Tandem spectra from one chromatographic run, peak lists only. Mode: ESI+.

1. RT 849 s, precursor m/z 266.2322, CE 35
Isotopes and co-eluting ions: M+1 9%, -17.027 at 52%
138.1350	2%
166.0885	14%
167.0800	6%
174.0884	6%
192.2156	7%
202.0627	57%
203.2587	2%
220.1577	3%
225.1492	6%
238.0387	100%
239.0128	2%
246.8883	2%
248.0540	16%
248.9813	20%
250.2631	23%
251.0577	26%
256.9011	3%
258.2426	5%

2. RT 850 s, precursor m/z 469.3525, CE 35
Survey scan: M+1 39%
142.8680	20%
242.2477	25%
300.3025	14%
311.3095	23%
322.0208	15%
349.0652	46%
351.2150	18%
354.7782	23%
364.2120	13%
391.7991	15%
395.2796	20%
407.0200	17%
415.4334	35%
422.9945	29%
444.1893	25%
446.7514	26%
451.1327	100%
457.3188	22%

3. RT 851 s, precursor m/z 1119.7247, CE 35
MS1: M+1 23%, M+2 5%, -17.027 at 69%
344.0960	23%
477.0338	38%
568.4554	50%
578.4985	13%
626.4389	34%
905.4020	71%
932.8749	52%
962.7576	18%
986.1592	13%
987.4724	100%
1018.4763	50%

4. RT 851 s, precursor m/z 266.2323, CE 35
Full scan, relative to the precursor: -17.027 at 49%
138.1596	2%
166.0918	11%
174.1484	9%
175.0127	2%
192.2369	3%
199.9816	2%
202.0180	39%
203.0478	2%
220.2257	3%
222.1473	4%
225.2313	5%
237.9858	100%
239.1039	12%
248.2191	15%
249.1503	25%
250.2454	24%
251.1569	33%
257.0906	3%

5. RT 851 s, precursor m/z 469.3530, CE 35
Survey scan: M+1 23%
251.2932	62%
253.2865	46%
307.1919	41%
326.2745	45%
334.9623	38%
349.0902	50%
354.6738	51%
357.0268	53%
364.1337	43%
379.0535	41%
384.3394	46%
407.0349	72%
414.8342	41%
424.3094	37%
427.9549	34%
451.3076	56%
452.4371	100%
460.6601	72%

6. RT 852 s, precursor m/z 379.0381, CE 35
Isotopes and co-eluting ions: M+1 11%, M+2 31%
309.9751	32%
310.9572	100%

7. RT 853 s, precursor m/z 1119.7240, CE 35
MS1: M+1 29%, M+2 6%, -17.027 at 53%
429.1658	43%
525.3171	23%
558.3604	76%
559.0920	17%
607.9691	37%
625.4525	53%
644.3320	64%
668.4802	51%
691.1438	26%
710.4910	22%
712.2178	45%
740.3339	33%
776.2590	83%
886.7001	72%
987.4625	100%
989.6292	52%
1003.3340	37%
1068.9999	81%

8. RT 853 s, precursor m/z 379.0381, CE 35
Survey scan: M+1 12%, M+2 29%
309.9893	33%
311.0124	100%

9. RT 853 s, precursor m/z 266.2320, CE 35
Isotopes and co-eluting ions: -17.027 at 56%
130.0159	3%
140.0550	6%
166.1811	7%
166.9874	6%
202.0770	72%
203.1795	6%
205.1803	8%
221.0515	3%
221.9383	3%
223.0070	7%
225.1840	6%
234.0355	8%
237.9286	100%
238.9290	13%
248.0630	14%
249.0441	30%
250.2111	18%
251.0836	32%

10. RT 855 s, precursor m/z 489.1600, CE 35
243.1364	2%
313.1168	3%
328.2592	4%
356.1589	8%
357.0011	3%
363.7360	3%
386.9323	3%
407.8384	4%
413.0499	5%
429.8358	5%
443.2150	3%
444.1806	2%
470.9711	100%
472.3100	6%
472.9272	4%
475.2785	3%
479.9075	33%
486.6635	2%

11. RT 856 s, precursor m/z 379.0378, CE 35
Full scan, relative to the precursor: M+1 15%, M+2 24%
309.9914	30%
310.9849	100%

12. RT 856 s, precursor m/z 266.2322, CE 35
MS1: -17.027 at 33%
166.0769	9%
167.0409	9%
174.0366	6%
195.1214	4%
201.8959	39%
203.0929	6%
209.8094	2%
220.1087	10%
222.0665	6%
223.0262	5%
224.0855	5%
225.0992	4%
237.9688	100%
239.0721	10%
249.2084	12%
249.9874	15%
250.9287	21%
251.9907	7%

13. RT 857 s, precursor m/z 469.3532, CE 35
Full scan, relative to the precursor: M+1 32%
199.1022	40%
253.0156	80%
282.1312	54%
306.2639	32%
315.8859	28%
350.8865	50%
361.3089	74%
409.2333	53%
413.2101	39%
423.0121	83%
424.3960	69%
425.0005	39%
427.9586	61%
445.3728	54%
449.1331	32%
451.2357	46%
459.8571	100%
460.8871	93%

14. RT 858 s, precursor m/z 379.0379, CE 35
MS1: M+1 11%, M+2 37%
309.9713	31%
310.9338	100%

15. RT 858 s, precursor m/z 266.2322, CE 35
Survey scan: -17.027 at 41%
166.0185	9%
166.9598	12%
173.9395	12%
192.0366	3%
201.9964	36%
202.9372	2%
214.8495	5%
220.2068	7%
223.0727	6%
225.1359	4%
229.9451	3%
238.0164	100%
239.0030	7%
243.0451	3%
247.9965	9%
248.9565	9%
250.0302	7%
251.0376	20%

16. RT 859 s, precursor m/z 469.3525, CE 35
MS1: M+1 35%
178.0861	36%
188.0239	36%
288.1856	28%
304.8200	30%
319.0938	25%
333.1432	25%
334.2011	100%
366.9907	36%
370.9360	26%
372.0782	25%
377.3316	42%
379.1128	44%
396.7844	47%
411.4878	22%
425.1225	32%
441.0433	40%
451.2210	57%
452.3223	30%

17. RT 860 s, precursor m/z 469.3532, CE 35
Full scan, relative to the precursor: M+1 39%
168.1487	17%
240.1511	12%
269.0522	16%
307.3720	53%
348.2144	5%
371.1746	16%
387.8672	27%
410.4315	15%
425.0684	2%
433.0827	45%
438.9997	25%
451.0096	15%
453.1142	6%
455.0839	10%
460.2039	100%
465.5390	5%

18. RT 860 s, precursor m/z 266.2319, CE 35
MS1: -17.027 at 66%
161.0195	5%
166.1007	10%
167.0889	4%
174.0403	15%
177.0396	2%
193.1403	4%
200.1546	4%
202.0883	66%
206.0880	4%
221.1387	2%
222.0400	10%
222.9652	9%
225.1459	5%
237.9705	100%
239.1399	4%
248.3011	9%
249.1274	10%
251.1746	25%

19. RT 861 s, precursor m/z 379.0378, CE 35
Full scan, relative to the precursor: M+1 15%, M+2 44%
310.0026	29%
310.9497	100%

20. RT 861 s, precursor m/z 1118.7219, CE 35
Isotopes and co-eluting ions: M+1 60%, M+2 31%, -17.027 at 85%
904.9749	100%

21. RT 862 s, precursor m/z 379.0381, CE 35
310.0286	34%
311.0011	100%

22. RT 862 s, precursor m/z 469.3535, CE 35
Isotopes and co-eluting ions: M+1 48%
177.0472	20%
269.1335	11%
277.0386	19%
306.2818	14%
307.7397	11%
325.2741	12%
338.3811	20%
340.0009	20%
348.2760	17%
381.3587	37%
412.3110	13%
422.4360	15%
423.2451	14%
426.4531	15%
449.4716	17%
451.2229	30%
460.4557	29%
461.1137	100%

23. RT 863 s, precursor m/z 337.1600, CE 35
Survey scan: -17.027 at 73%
158.1568	100%
192.1074	2%
207.0991	3%
207.9205	2%
221.2581	2%
246.8707	2%
263.2773	2%
277.0675	2%
291.1462	14%
293.1125	5%
295.2570	5%
296.1176	4%
307.1623	2%
319.2781	39%
320.0771	14%
322.1600	8%
328.1411	4%
328.7795	6%

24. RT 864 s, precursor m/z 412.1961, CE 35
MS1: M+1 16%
147.1512	2%
191.2011	100%
343.8963	1%
353.0435	38%

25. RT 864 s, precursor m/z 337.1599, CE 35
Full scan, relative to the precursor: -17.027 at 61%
112.0506	1%
158.1707	100%
208.1172	3%
227.1438	2%
255.8848	1%
273.1191	2%
275.0764	2%
281.2531	3%
291.1581	19%
292.6889	7%
295.0423	2%
305.2813	2%
308.9499	7%
318.6596	18%
320.1629	14%
322.0943	6%
325.2432	3%

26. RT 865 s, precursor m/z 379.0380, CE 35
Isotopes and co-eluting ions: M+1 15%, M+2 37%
309.9716	33%
310.9766	100%

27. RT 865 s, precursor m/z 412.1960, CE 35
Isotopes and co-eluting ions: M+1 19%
147.1333	2%
191.1293	100%
343.9605	2%
353.0984	35%

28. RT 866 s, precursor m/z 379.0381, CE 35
310.1229	42%
311.0332	100%

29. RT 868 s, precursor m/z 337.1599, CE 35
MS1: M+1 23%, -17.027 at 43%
140.1711	2%
147.0741	3%
158.0648	100%
192.0129	3%
194.0661	2%
252.9903	2%
255.0925	2%
275.1266	1%
283.0244	3%
287.3193	1%
290.9506	82%
292.6928	2%
295.0715	1%
303.1403	5%
308.9532	18%
318.6780	7%
322.0514	3%
328.6883	2%

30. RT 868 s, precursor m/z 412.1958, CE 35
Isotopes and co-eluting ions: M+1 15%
147.0779	2%
191.0918	100%
343.9053	1%
353.0873	36%

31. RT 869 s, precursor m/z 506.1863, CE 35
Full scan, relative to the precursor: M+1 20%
147.1103	56%
162.8731	2%
165.0721	70%
249.1231	2%
308.8673	29%
325.0909	17%
326.1154	5%
326.8447	100%
344.1824	10%
404.2396	2%
448.3563	7%
464.1612	2%
464.9118	7%
471.3824	2%
484.5414	2%
487.9253	34%
488.8150	34%
494.1295	4%

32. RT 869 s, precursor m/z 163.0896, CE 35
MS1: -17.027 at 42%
146.0792	100%

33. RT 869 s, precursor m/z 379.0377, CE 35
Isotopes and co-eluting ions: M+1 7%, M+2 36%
310.0376	37%
310.9561	100%

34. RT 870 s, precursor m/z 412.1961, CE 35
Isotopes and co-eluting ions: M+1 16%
147.1130	2%
191.1069	100%
353.1082	36%

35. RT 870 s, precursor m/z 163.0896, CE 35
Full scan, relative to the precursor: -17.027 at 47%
89.1445	2%
107.1800	7%
135.1388	1%
145.2643	3%
146.0915	100%

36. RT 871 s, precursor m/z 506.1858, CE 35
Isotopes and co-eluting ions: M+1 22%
147.1050	39%
163.1772	5%
165.0422	90%
213.2236	4%
309.0941	41%
318.0221	4%
325.0648	35%
326.2654	59%
326.9890	100%
344.1077	11%
359.1696	9%
401.2489	8%
424.2709	5%
452.2702	5%
464.9212	7%
487.5388	10%
488.4631	51%
489.4711	5%

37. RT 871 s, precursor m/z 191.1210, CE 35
146.0431	100%
149.9697	5%
173.2329	1%

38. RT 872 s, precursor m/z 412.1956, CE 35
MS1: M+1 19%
147.0478	2%
191.1433	100%
343.8655	2%
352.9870	38%

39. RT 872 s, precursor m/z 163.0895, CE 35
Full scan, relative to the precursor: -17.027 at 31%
89.2348	1%
107.1870	4%
145.2573	3%
146.0741	100%

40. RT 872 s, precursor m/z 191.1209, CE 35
146.1053	100%
150.1477	5%
173.1058	1%

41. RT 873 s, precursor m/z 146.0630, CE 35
81.0781	6%
101.0653	53%
104.0689	1%
117.0755	2%
129.0722	100%

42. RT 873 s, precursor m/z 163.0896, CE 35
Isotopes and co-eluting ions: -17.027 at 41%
107.1881	3%
145.2717	3%
146.0851	100%

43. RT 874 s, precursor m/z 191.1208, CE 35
146.0817	100%
150.0596	4%
172.8391	1%

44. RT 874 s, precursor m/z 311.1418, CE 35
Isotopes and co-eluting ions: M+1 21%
120.1814	5%
146.1012	3%
166.1243	100%

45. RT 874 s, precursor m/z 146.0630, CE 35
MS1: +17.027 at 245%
87.0781	36%
98.1240	31%
101.0430	55%
117.1406	2%
129.0837	100%

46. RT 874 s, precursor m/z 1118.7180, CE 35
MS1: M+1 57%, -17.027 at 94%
679.9070	100%

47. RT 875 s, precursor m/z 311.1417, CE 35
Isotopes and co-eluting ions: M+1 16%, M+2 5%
120.2030	4%
146.1985	2%
166.1336	100%

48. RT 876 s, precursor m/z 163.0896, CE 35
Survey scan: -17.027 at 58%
107.1553	4%
145.0576	3%
146.1010	100%

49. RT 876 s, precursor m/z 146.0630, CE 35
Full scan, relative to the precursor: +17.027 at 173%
87.0806	31%
98.1206	29%
101.0292	52%
104.0650	1%
117.1248	1%
129.0787	100%

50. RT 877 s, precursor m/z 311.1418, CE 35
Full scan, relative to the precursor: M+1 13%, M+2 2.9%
120.1803	5%
146.1960	2%
166.1248	100%

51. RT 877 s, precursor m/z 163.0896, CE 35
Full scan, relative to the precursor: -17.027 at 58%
91.0611	1%
107.1443	15%
118.9940	2%
131.1473	1%
135.0768	6%
145.0727	6%
146.0800	100%
146.8956	3%

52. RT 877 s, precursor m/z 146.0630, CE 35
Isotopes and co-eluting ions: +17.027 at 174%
87.1043	35%
98.1060	28%
101.0676	52%
129.0649	100%

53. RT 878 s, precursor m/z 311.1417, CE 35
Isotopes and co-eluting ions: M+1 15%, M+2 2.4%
120.1081	6%
146.1106	3%
166.1287	100%

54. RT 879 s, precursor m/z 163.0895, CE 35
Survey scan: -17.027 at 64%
81.0130	4%
100.9036	4%
105.1301	4%
119.0402	29%
120.9491	10%
122.0440	8%
145.1417	100%
147.1005	39%
152.9480	22%

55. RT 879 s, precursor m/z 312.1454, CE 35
120.0997	6%
146.1292	3%
147.1753	2%
166.0949	79%
167.1500	100%
204.1135	2%
246.0749	5%
247.9899	2%
270.0437	3%
284.1010	11%

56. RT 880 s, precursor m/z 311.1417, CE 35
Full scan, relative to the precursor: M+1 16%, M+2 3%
120.1353	6%
146.2230	3%
166.1515	100%

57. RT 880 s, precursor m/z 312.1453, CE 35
120.1326	5%
146.1136	4%
166.0923	71%
167.1111	100%
246.0368	2%
248.0858	1%
269.9799	2%
284.0211	6%

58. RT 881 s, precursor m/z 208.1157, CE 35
89.0512	6%
111.1034	2%
128.1269	3%
133.1727	4%
134.0704	8%
145.0551	2%
146.1461	6%
149.0865	2%
152.1712	17%
162.1169	10%
164.0559	1%
167.0122	100%
172.0382	1%
180.0882	3%
184.9964	16%
188.0520	3%
190.1263	35%
191.2273	6%

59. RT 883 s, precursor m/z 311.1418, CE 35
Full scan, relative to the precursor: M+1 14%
120.1519	6%
146.2214	2%
166.0891	100%

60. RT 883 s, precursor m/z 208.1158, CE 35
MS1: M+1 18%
86.9806	2%
90.1036	5%
110.1405	2%
133.1234	10%
138.0505	26%
145.1510	2%
148.0836	3%
151.0677	25%
152.1938	47%
161.9786	9%
165.9726	6%
167.0811	100%
172.8450	2%
180.0911	8%
185.0454	24%
187.9193	3%
190.0849	45%
190.8245	2%

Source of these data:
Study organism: Brassica oleracea var. capitata
Mass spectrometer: LTQ-FT (Thermo Fisher Scientific)
Sample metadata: cultivar: Teruyoshi; organism: Brassica oleracea var. capitata; tissue: leaf
Data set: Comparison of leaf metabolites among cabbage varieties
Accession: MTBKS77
